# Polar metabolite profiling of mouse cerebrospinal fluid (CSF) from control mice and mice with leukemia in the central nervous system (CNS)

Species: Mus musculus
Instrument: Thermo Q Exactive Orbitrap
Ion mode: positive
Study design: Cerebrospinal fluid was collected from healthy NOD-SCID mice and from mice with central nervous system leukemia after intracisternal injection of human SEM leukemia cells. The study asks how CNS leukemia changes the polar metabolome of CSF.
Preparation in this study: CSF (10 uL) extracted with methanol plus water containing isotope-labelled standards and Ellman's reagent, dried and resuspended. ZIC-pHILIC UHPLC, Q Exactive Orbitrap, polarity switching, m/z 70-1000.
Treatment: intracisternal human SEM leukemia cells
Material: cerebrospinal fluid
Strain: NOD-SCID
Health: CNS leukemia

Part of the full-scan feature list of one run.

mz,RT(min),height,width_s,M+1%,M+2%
212.043,10.27,2.7e7,13,4,1
276.118,10.29,1.6e7,14,11,-
102.055,10.29,1.2e7,11,-,-
132.077,10.37,1.5e7,6,-,-
203.102,10.37,6.0e6,6,-,-
245.113,10.37,3.5e6,8,-,-
173.092,10.37,3.2e6,6,-,-
220.081,10.37,2.8e6,45,10,-
191.066,10.43,8.2e6,17,-,-
224.076,10.43,6.1e6,16,8,5
254.086,10.45,5.5e6,14,9,-
192.050,10.45,4.8e6,16,8,-
148.060,10.48,3.0e7,25,6,-
102.055,10.48,1.7e7,33,-,-
210.060,10.48,7.2e6,13,7,-
231.097,10.48,5.7e6,16,9,-
165.087,10.48,4.6e6,10,-,-
318.081,10.51,1.3e7,14,14,-
278.086,10.51,4.7e6,22,11,-
112.039,10.51,4.1e6,24,7,-
337.087,10.51,3.6e6,14,13,-
249.045,10.56,4.6e6,13,-,-
284.097,10.59,2.9e6,16,12,-
74.096,10.61,3.6e7,8,-,-
184.108,10.61,6.8e6,88,-,-
266.086,10.61,5.8e6,56,-,-
230.065,10.64,6.2e7,18,10,1
204.050,10.64,5.2e6,13,11,-
142.026,10.64,2.9e6,13,-,-
233.149,10.69,4.0e6,13,14,-
314.107,10.72,9.8e6,16,10,-
74.096,10.85,3.5e7,18,-,-
347.071,10.88,3.0e6,22,13,6
233.113,10.90,3.7e6,13,10,-
100.087,10.93,3.5e6,32,-,-
363.102,10.96,4.4e6,13,9,-
318.092,10.96,4.4e6,14,13,-
175.144,10.96,2.9e6,14,-,-
246.060,10.96,2.8e6,17,10,-
74.096,11.01,2.8e7,8,-,-
261.071,11.04,2.7e6,16,10,-
203.150,11.06,1.1e7,19,9,-
330.102,11.06,5.1e6,13,10,-
340.086,11.06,3.4e6,24,10,-
275.039,11.09,4.6e6,19,11,-
162.076,11.12,1.9e7,72,7,-
132.077,11.12,4.8e6,6,-,-
335.058,11.12,3.9e6,11,13,-
308.097,11.12,3.5e6,17,13,-
231.097,11.12,2.8e6,6,-,-
180.086,11.14,2.3e7,69,7,-
365.082,11.14,9.9e6,25,13,-
314.107,11.14,8.4e6,14,11,3
210.060,11.17,1.2e7,13,6,-
191.066,11.22,2.7e6,16,-,-
132.077,11.28,4.8e6,14,-,-
251.087,11.41,5.1e6,19,9,-
74.096,11.43,3.2e7,13,-,-
132.077,11.49,7.9e6,6,-,-
147.076,11.49,7.3e6,6,-,-
231.097,11.49,6.9e6,6,-,-
165.087,11.49,6.9e6,6,-,-
111.092,11.49,4.9e6,562,-,-
139.123,11.49,4.2e6,555,-,-
249.107,11.49,3.9e6,6,-,-
245.113,11.49,3.3e6,6,-,-
206.066,11.51,8.6e6,18,7,-
74.096,11.57,3.3e7,16,-,-
236.076,11.57,2.5e7,13,9,1
113.107,11.67,8.1e6,155,-,-
364.098,11.78,6.1e6,13,13,-
74.096,11.81,3.2e7,8,-,-
310.112,11.81,7.0e6,13,11,3
247.044,11.81,2.8e6,11,11,-
278.086,11.83,5.2e6,13,12,-
123.040,11.89,6.1e6,14,4,14
164.067,11.89,5.1e6,16,4,14
195.025,11.89,4.8e6,13,3,13
74.096,11.91,3.0e7,11,-,-
189.159,11.94,1.8e7,14,9,1
132.077,11.97,4.9e6,8,-,-
203.102,11.97,3.4e6,79,9,-
147.076,11.97,2.9e6,10,-,-
74.096,12.02,3.1e7,10,-,-
101.071,12.05,1.7e7,32,-,-
100.087,12.10,3.0e6,34,-,-
74.096,12.13,2.9e7,13,-,-
101.071,12.18,1.9e7,8,5,-
250.055,12.40,2.8e6,13,8,-
74.096,12.42,3.2e7,23,-,-
118.086,12.93,5.0e6,24,-,-
74.096,13.04,3.2e7,16,-,-
250.037,13.07,6.8e6,11,7,4
130.086,13.12,5.9e6,8,-,-
147.113,13.23,1.6e7,18,7,1
130.086,13.23,8.5e6,11,6,-
246.181,13.23,7.2e6,19,12,-
155.127,13.23,6.2e6,16,-,-
118.086,13.23,5.3e6,34,-,-
115.123,13.23,4.5e6,275,-,-
